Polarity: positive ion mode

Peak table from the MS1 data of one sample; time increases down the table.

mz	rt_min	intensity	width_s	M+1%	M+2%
275.994	1.38	1.1e1	3	-	-
115.042	1.39	1.2e1	9	-	-
141.020	1.40	1.8e1	4	-	-
157.015	1.40	1.7e1	4	-	-
127.040	1.40	1.2e1	5	-	-
125.022	1.40	1.7e1	4	-	-
462.983	1.41	1.1e1	3	-	-
158.962	1.42	3.4e1	14	-	-
269.972	1.43	2.0e1	5	-	-
303.977	1.43	1.2e1	4	-	-
104.054	1.44	3.0e1	6	-	-
102.053	1.44	1.3e1	4	-	-
191.025	1.45	1.4e1	4	-	-
111.026	1.45	1.1e1	5	-	-
143.964	1.45	1.3e1	4	-	-
128.956	1.46	2.0e1	5	-	-
308.095	1.47	2.9e1	3	-	-
365.109	1.47	1.8e1	4	-	-
212.956	1.47	1.6e1	5	-	-
257.942	1.48	1.8e1	3	-	-
346.122	1.48	1.2e1	2	-	-
443.959	1.49	3.6e1	2	-	-
123.009	1.49	3.5e1	4	-	-
431.039	1.49	2.8e1	2	-	-
485.013	1.49	1.5e1	4	-	-
451.977	1.50	2.4e1	2	-	-
148.064	1.50	1.9e1	6	-	-
189.042	1.50	1.6e1	4	-	-
223.068	1.50	1.5e1	3	-	-
116.071	1.50	1.3e1	6	-	-
544.137	1.51	3.3e1	5	-	-
568.142	1.51	2.7e1	3	-	-
409.021	1.51	5.6e1	3	-	-
175.026	1.51	4.7e1	3	-	-
147.031	1.51	4.3e1	3	-	-
683.920	1.51	2.3e1	3	-	-
263.955	1.52	4.4e1	4	-	-
406.145	1.52	3.9e1	4	-	-
201.959	1.52	3.4e1	5	-	-
248.039	1.52	2.7e1	2	-	-
433.982	1.52	1.3e1	2	-	-
229.155	1.53	4.1e1	4	-	-
287.978	1.53	3.1e1	4	-	-
335.942	1.53	2.6e1	3	-	-
381.070	1.53	1.6e1	4	-	-
314.978	1.53	1.5e1	4	-	-
348.074	1.54	4.7e1	9	-	-
201.955	1.54	3.0e1	7	-	-
261.057	1.56	3.4e1	6	-	-
346.129	1.57	2.0e1	5	-	-
365.103	1.57	1.5e1	6	-	-
287.981	1.58	1.1e1	2	-	-
337.094	1.60	1.9e1	5	-	-
643.161	1.60	1.2e1	3	-	-
130.970	1.62	3.3e1	11	-	-
130.050	1.62	2.9e1	4	-	-
170.086	1.62	1.6e1	3	-	-
228.967	1.65	3.9e1	4	-	-
130.966	1.67	2.8e1	8	-	-
143.961	1.67	1.8e1	13	-	-
292.131	1.67	1.2e1	4	-	-
158.964	1.70	4.5e1	7	-	-
121.066	1.71	1.5e1	9	-	-
139.006	1.72	2.3e1	5	-	-
182.081	1.72	2.7e1	9	-	-
117.941	1.72	1.2e1	5	-	-
186.964	1.73	1.5e1	5	-	-
117.937	1.74	1.8e1	12	-	-
166.058	1.77	2.6e1	9	-	-
114.968	1.77	1.5e1	10	-	-
111.031	1.77	1.0e1	4	-	-
141.960	1.81	5.8e1	45	-	-
128.953	1.82	3.6e1	22	-	-
130.050	1.83	5.7e1	5	-	-
323.082	1.83	5.4e1	3	-	-
385.083	1.83	3.8e1	3	-	-
538.130	1.83	3.3e1	4	-	-
338.099	1.83	1.3e1	3	-	-
696.080	1.83	2.4e1	4	-	-
360.996	1.83	1.3e1	4	-	-
186.965	1.84	1.6e1	7	-	-
409.098	1.84	1.1e1	4	-	-
145.934	1.85	1.2e1	4	-	-
229.157	1.87	3.7e1	2	-	-
310.137	1.87	1.6e1	4	-	-
643.161	1.89	3.1e1	2	-	-
119.050	1.89	4.6e1	4	-	-
241.156	1.89	3.1e1	8	-	-
269.164	1.90	3.9e1	3	-	-
298.567	1.90	3.0e1	3	-	-
213.978	1.90	2.1e1	3	-	-
275.563	1.90	1.8e1	3	-	-
308.575	1.90	1.5e1	4	-	-
408.000	1.91	5.4e1	4	-	-
450.195	1.91	2.6e1	3	-	-
199.947	1.91	1.8e1	2	-	-
217.951	1.92	2.9e1	3	-	-
322.087	1.93	2.9e1	3	-	-
169.015	1.94	3.4e1	4	-	-
128.951	1.94	2.5e1	5	-	-
462.251	1.97	1.9e1	4	-	-
260.163	1.99	3.3e1	3	-	-
247.129	2.00	3.5e1	3	-	-
121.064	2.00	2.1e1	3	-	-
219.135	2.01	3.2e1	2	-	-
241.153	2.01	1.8e1	5	-	-
307.074	2.01	1.6e1	3	-	-
311.128	2.02	1.7e1	2	-	-
143.960	2.02	1.2e1	4	-	-
233.147	2.04	3.2e1	3	-	-
116.071	2.05	2.5e1	5	-	-
139.021	2.05	1.2e1	5	-	-
268.107	2.09	4.3e1	4	-	-
145.935	2.11	1.7e1	4	-	-
111.019	2.11	1.3e1	10	-	-
186.957	2.12	2.0e1	12	-	-
307.080	2.12	1.2e1	11	-	-
111.978	2.13	1.3e1	8	-	-
157.999	2.13	1.2e1	5	-	-
159.966	2.13	1.1e1	5	-	-
334.157	2.15	4.6e1	3	-	-
114.970	2.16	1.4e1	8	-	-
322.085	2.16	1.2e1	5	-	-
128.952	2.16	4.4e1	10	-	-
261.148	2.21	4.6e1	3	-	-
117.940	2.22	1.2e1	3	-	-
568.139	2.23	3.3e1	4	-	-
186.956	2.24	2.0e1	5	-	-
145.930	2.24	1.6e1	7	-	-
186.963	2.25	2.3e1	7	-	-
114.974	2.27	1.4e1	11	-	-
143.960	2.29	1.2e1	8	-	-
128.952	2.31	5.3e1	110	-	-
166.082	2.31	1.1e1	5	-	-
117.935	2.31	1.0e1	12	-	-
538.126	2.33	3.5e1	3	-	-
140.050	2.33	1.2e1	2	-	-
130.967	2.34	5.6e1	63	-	-
215.142	2.38	1.2e1	9	-	-
271.076	2.39	1.6e1	4	-	-
179.053	2.39	1.2e1	3	-	-
186.959	2.43	2.5e1	7	-	-
158.001	2.43	1.1e1	4	-	-
535.124	2.44	1.4e1	3	-	-
130.970	2.46	4.8e1	8	-	-
138.056	2.48	1.7e1	4	-	-
116.075	2.52	1.2e1	2	-	-
115.966	2.53	1.3e1	5	-	-
149.061	2.57	4.8e1	2	-	-
103.056	2.57	3.5e1	2	-	-
107.047	2.57	2.1e1	4	-	-
338.106	2.58	2.9e1	7	-	-
745.358	2.58	1.2e1	6	-	-
114.971	2.59	1.5e1	15	-	-
141.961	2.60	5.4e1	57	-	-
137.059	2.61	1.9e1	3	-	-
115.963	2.63	1.4e1	5	-	-
295.135	2.64	2.2e1	3	-	-
158.005	2.66	1.1e1	4	-	-
384.112	2.66	5.0e1	4	-	-
422.157	2.66	2.0e1	2	-	-
308.100	2.66	1.8e1	4	-	-
169.047	2.66	1.2e1	4	-	-
186.963	2.68	2.0e1	4	-	-
217.107	2.68	1.7e1	4	-	-
382.177	2.68	1.7e1	3	-	-
145.930	2.68	1.6e1	4	-	-
186.955	2.71	2.4e1	4	-	-
308.092	2.73	5.0e1	3	-	-
404.151	2.73	4.6e1	5	-	-
166.084	2.75	1.2e1	3	-	-
132.104	2.75	1.0e1	3	-	-
331.196	2.76	1.5e1	3	-	-
158.003	2.79	1.2e1	4	-	-
260.159	2.81	2.3e1	2	-	-
186.960	2.85	2.5e1	6	-	-
132.098	2.87	1.3e1	4	-	-
203.140	2.87	5.7e1	5	-	-
333.120	2.87	1.3e1	3	-	-
158.006	2.89	1.0e1	5	-	-
111.020	2.91	2.7e1	25	-	-
229.151	2.93	1.2e1	6	-	-
115.969	2.93	1.2e1	8	-	-
342.214	2.94	3.4e1	2	-	-
186.960	2.96	2.2e1	5	-	-
112.016	2.96	1.2e1	7	-	-
229.155	2.97	1.3e1	7	-	-
112.017	3.04	1.2e1	4	-	-
145.933	3.04	1.1e1	8	-	-
298.095	3.05	4.2e1	3	-	-
302.206	3.05	1.3e1	4	-	-
231.174	3.10	4.4e1	4	-	-
186.959	3.11	2.8e1	38	-	-
265.153	3.15	3.3e1	3	-	-
145.934	3.17	1.4e1	4	-	-
159.966	3.17	1.1e1	5	-	-
111.018	3.20	2.4e1	4	-	-
130.068	3.20	1.6e1	4	-	-
192.067	3.21	1.9e1	4	-	-
223.107	3.22	1.3e1	4	-	-
159.096	3.22	1.2e1	2	-	-
130.969	3.25	4.4e1	7	-	-
483.050	3.25	3.0e1	3	-	-
411.092	3.26	3.4e1	3	-	-
483.044	3.26	2.9e1	5	-	-
267.139	3.26	1.9e1	3	-	-
727.211	3.30	1.6e1	3	-	-
114.971	3.31	1.4e1	15	-	-
112.017	3.32	1.3e1	9	-	-
338.091	3.33	1.4e1	4	-	-
158.007	3.35	1.3e1	9	-	-
171.994	3.35	1.2e1	4	-	-
757.224	3.36	2.0e1	3	-	-
145.930	3.36	1.3e1	5	-	-
581.140	3.41	1.6e1	4	-	-
112.956	3.42	1.8e1	4	-	-
112.016	3.44	1.2e1	9	-	-
147.046	3.46	4.2e1	5	-	-
259.113	3.47	1.4e1	6	-	-
115.968	3.47	1.2e1	15	-	-
139.024	3.47	1.0e1	3	-	-
141.959	3.48	3.5e1	21	-	-
316.221	3.48	1.9e1	4	-	-
110.018	3.54	1.2e1	11	-	-
117.093	3.57	2.5e1	2	-	-
114.973	3.57	1.2e1	12	-	-
457.116	3.58	2.8e1	5	35	-
436.172	3.59	4.7e1	5	-	-
279.143	3.59	2.4e1	3	-	-
1214.213	3.62	2.6e1	3	-	-
338.549	3.62	1.6e1	3	-	-
608.102	3.63	4.7e1	2	-	-
680.076	3.63	2.5e1	4	-	-
318.034	3.63	1.7e1	3	-	-
436.177	3.64	5.5e1	7	-	-
607.593	3.64	3.7e1	3	-	-
130.160	3.64	1.6e1	3	-	-
159.976	3.65	1.0e1	3	-	-
115.965	3.69	1.5e1	7	-	-
449.111	3.70	3.7e1	5	30	-
467.112	3.70	3.2e1	3	-	-
727.190	3.70	2.0e1	4	-	-
158.006	3.70	1.6e1	4	-	-
186.956	3.70	2.6e1	6	-	-
401.156	3.72	2.9e1	3	-	-
147.048	3.72	2.7e1	3	11	-
243.048	3.73	3.0e1	2	-	-
112.016	3.73	1.1e1	12	-	-
437.192	3.74	2.7e1	4	-	-
117.937	3.74	1.4e1	6	-	-
111.982	3.75	1.7e1	2	-	-
112.961	3.75	1.2e1	5	-	-
727.204	3.76	1.6e1	4	-	-
110.017	3.76	1.1e1	5	-	-
154.996	3.78	1.1e1	4	-	-
408.182	3.80	3.4e1	5	-	-
111.985	3.80	1.1e1	4	-	-
564.138	3.81	4.5e1	3	48	-
1217.215	3.81	4.2e1	3	-	-
1794.339	3.81	2.4e1	3	-	-
1796.356	3.81	2.4e1	3	-	-
318.032	3.81	2.3e1	3	26	-
680.069	3.82	5.7e1	4	-	-
597.151	3.82	5.7e1	4	25	-
1216.229	3.82	5.6e1	3	-	-
607.599	3.82	5.4e1	4	-	-
619.106	3.82	3.1e1	4	-	-
581.870	3.82	2.6e1	3	-	-
600.110	3.82	2.4e1	3	-	-
634.558	3.82	2.3e1	3	-	-
636.078	3.82	2.3e1	3	-	-
1744.428	3.82	2.0e1	2	-	-
924.628	3.83	2.1e1	3	-	-
683.066	3.83	1.7e1	3	-	-
675.089	3.84	2.0e1	6	60	-
733.033	3.84	1.0e1	4	-	-
145.933	3.88	1.1e1	6	-	-
635.062	3.89	4.0e1	4	-	-
1184.259	3.89	1.6e1	4	-	-
302.209	3.89	1.6e1	4	-	-
600.104	3.90	2.5e1	3	56	-
139.024	3.90	1.3e1	6	-	-
618.071	3.91	3.2e1	2	-	-
310.045	3.91	1.4e1	4	-	-
589.156	3.91	1.0e1	3	-	-
215.074	3.92	1.7e1	3	-	-
328.034	3.92	1.1e1	4	-	-
667.079	3.94	3.2e1	3	-	-
128.949	3.94	2.8e1	6	-	-
609.144	3.95	4.4e1	4	-	-
141.959	3.95	3.8e1	15	-	-
1221.306	3.95	2.5e1	3	-	-
333.037	3.96	1.7e1	4	-	-
515.138	3.97	5.2e1	3	-	-
111.984	3.97	1.9e1	7	-	-
158.003	3.97	1.2e1	4	-	-
757.213	3.99	3.7e1	5	-	-
728.206	3.99	3.1e1	4	-	-
112.018	3.99	1.2e1	8	-	-
596.174	4.02	3.6e1	2	-	-
411.196	4.03	4.6e1	3	-	-
186.956	4.03	2.1e1	5	-	-
145.930	4.03	1.1e1	5	-	-
337.054	4.04	5.5e1	3	-	-
653.301	4.05	3.7e1	3	-	-
432.284	4.05	3.1e1	4	-	-
155.068	4.05	1.2e1	4	-	-
115.962	4.06	1.3e1	5	-	-
603.112	4.07	2.7e1	4	-	-
591.608	4.08	5.7e1	2	114	-
1716.444	4.08	2.5e1	3	-	-
1748.364	4.08	4.9e1	2	-	-
593.624	4.08	1.5e1	3	-	-
433.113	4.08	1.5e1	4	-	-
280.023	4.08	1.3e1	3	-	-
569.168	4.09	4.1e1	5	-	-
445.111	4.09	2.9e1	3	-	-
925.190	4.11	3.8e1	3	-	-
788.200	4.11	2.0e1	5	-	-
361.058	4.12	3.7e1	2	-	-
731.049	4.13	4.8e1	4	-	-
481.983	4.13	2.3e1	3	-	-
431.097	4.14	5.2e1	3	-	-
471.081	4.14	3.6e1	3	-	-
169.051	4.15	1.7e1	3	-	-
691.642	4.15	1.2e1	2	-	-
548.020	4.15	1.1e1	4	-	-
330.552	4.18	3.1e1	4	52	-
331.552	4.18	1.8e1	3	-	-
1182.222	4.19	5.0e1	3	-	-
664.076	4.19	3.6e1	6	-	-
310.039	4.19	2.1e1	4	-	-
618.561	4.19	2.0e1	3	-	-
592.112	4.19	3.9e1	3	-	-
591.608	4.19	2.2e1	4	-	-
611.168	4.20	3.0e1	8	-	-
665.066	4.20	2.2e1	5	-	-
581.144	4.20	1.4e1	3	-	-
181.051	4.22	4.7e1	3	-	-
186.959	4.25	2.5e1	7	-	-
581.157	4.27	1.2e1	6	-	-
237.189	4.28	3.9e1	3	-	-
128.952	4.29	4.9e1	28	-	-
563.214	4.30	2.9e1	3	-	-
597.583	4.30	2.6e1	3	-	-
1242.235	4.30	5.8e1	3	-	-
434.110	4.30	3.8e1	4	-	-
594.659	4.30	1.7e1	3	-	-
651.094	4.31	3.0e1	3	-	-
339.070	4.31	2.0e1	4	-	-
518.219	4.33	1.2e1	3	-	-
493.049	4.34	1.2e1	6	-	-
611.158	4.35	3.2e1	4	-	-
593.135	4.38	1.9e1	4	-	-
111.984	4.38	1.3e1	4	-	-
139.027	4.38	1.2e1	4	-	-
172.000	4.38	1.1e1	6	-	-
111.021	4.40	3.2e1	10	-	-
179.070	4.41	5.7e1	3	-	-
395.093	4.41	5.0e1	3	-	-
105.033	4.41	1.7e1	2	-	-
755.183	4.41	4.3e1	2	-	-
664.077	4.41	3.1e1	4	-	-
813.104	4.41	2.3e1	3	-	-
202.091	4.41	1.7e1	3	-	-
197.080	4.41	1.6e1	3	-	-
110.018	4.41	1.3e1	10	-	-
337.063	4.42	1.5e1	4	-	-
115.964	4.42	1.3e1	4	-	-
1435.292	4.43	2.0e1	2	-	-
340.047	4.43	1.9e1	4	-	-
612.157	4.43	1.4e1	8	-	-
768.074	4.43	1.2e1	3	-	-
1381.355	4.43	1.1e1	3	-	-
341.047	4.43	1.1e1	4	-	-
1544.399	4.43	1.1e1	4	-	-
483.249	4.44	5.7e1	4	-	-
840.122	4.44	3.5e1	4	-	-
802.175	4.44	2.3e1	4	-	-
819.200	4.45	4.5e1	3	-	-
1302.254	4.45	3.6e1	2	-	-
801.192	4.45	2.3e1	4	-	-
559.057	4.45	2.2e1	3	-	-
785.162	4.45	1.5e1	5	-	-
373.238	4.45	1.4e1	4	-	-
177.052	4.46	1.6e1	3	-	-
577.145	4.46	2.1e1	6	-	-
537.156	4.47	2.2e1	3	-	-
737.073	4.49	3.2e1	4	77	-
145.932	4.49	1.2e1	5	-	-
112.957	4.49	1.1e1	9	-	-
579.164	4.50	3.4e1	7	-	-
593.144	4.50	2.0e1	5	-	-
579.176	4.51	3.8e1	5	-	-
100.506	4.52	1.2e1	3	-	-
374.230	4.52	2.1e1	3	-	-
801.223	4.54	3.0e1	4	-	-
565.159	4.55	3.5e1	7	-	-
279.168	4.56	5.3e1	4	-	-
154.991	4.57	1.5e1	3	-	-
